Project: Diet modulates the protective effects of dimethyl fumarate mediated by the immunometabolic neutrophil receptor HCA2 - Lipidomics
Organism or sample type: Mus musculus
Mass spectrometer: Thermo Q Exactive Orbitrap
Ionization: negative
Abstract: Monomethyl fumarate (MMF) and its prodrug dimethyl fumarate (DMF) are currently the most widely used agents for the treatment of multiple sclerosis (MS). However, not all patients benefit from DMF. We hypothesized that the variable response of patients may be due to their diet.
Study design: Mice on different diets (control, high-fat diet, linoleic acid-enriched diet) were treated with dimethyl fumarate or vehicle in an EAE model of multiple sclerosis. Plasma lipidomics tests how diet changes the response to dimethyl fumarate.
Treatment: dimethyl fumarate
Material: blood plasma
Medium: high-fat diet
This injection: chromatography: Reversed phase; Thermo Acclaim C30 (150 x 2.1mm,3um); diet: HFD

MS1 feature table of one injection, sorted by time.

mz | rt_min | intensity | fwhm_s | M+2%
394.890 | 7.09 | 5.0e4 | 41 | -
459.326 | 7.09 | 3.9e4 | 43 | -
949.512 | 7.13 | 7.5e5 | 16 | 13
618.477 | 7.13 | 5.6e5 | 11 | -
1017.500 | 7.13 | 4.5e5 | 16 | -
819.518 | 7.13 | 4.1e5 | 16 | 10
689.523 | 7.13 | 3.6e5 | 11 | -
1085.487 | 7.13 | 3.0e5 | 18 | -
1514.087 | 7.13 | 2.3e5 | 10 | -
842.555 | 7.13 | 2.2e5 | 22 | -
891.482 | 7.13 | 1.7e5 | 12 | -
1153.475 | 7.13 | 1.6e5 | 18 | -
1582.074 | 7.13 | 1.5e5 | 10 | 54
735.522 | 7.13 | 1.4e5 | 13 | -
1550.098 | 7.13 | 1.3e5 | 7 | -
1718.046 | 7.13 | 1.1e5 | 12 | -
1221.460 | 7.13 | 1.1e5 | 16 | -
1112.476 | 7.13 | 1.1e5 | 18 | -
1618.085 | 7.13 | 1.0e5 | 7 | -
939.483 | 7.13 | 9.4e4 | 10 | -
892.572 | 7.13 | 7.4e4 | 16 | -
845.477 | 7.13 | 7.4e4 | 20 | -
616.461 | 7.13 | 7.0e4 | 16 | -
787.560 | 7.13 | 7.0e4 | 16 | -
830.527 | 7.13 | 6.0e4 | 13 | -
1130.451 | 7.13 | 5.5e4 | 18 | -
378.153 | 7.13 | 5.4e4 | 41 | -
1062.463 | 7.13 | 5.2e4 | 21 | -
1044.488 | 7.13 | 4.2e4 | 16 | -
974.491 | 7.13 | 4.1e4 | 19 | -
837.547 | 7.13 | 3.9e4 | 10 | -
1446.100 | 7.18 | 2.8e5 | 10 | -
883.530 | 7.18 | 1.9e5 | 16 | -
789.576 | 7.18 | 1.5e5 | 12 | -
1027.456 | 7.18 | 1.3e5 | 13 | -
959.468 | 7.18 | 1.2e5 | 13 | -
762.540 | 7.18 | 1.1e5 | 10 | -
913.463 | 7.18 | 1.0e5 | 18 | -
871.496 | 7.18 | 7.5e4 | 12 | -
981.451 | 7.18 | 7.1e4 | 25 | -
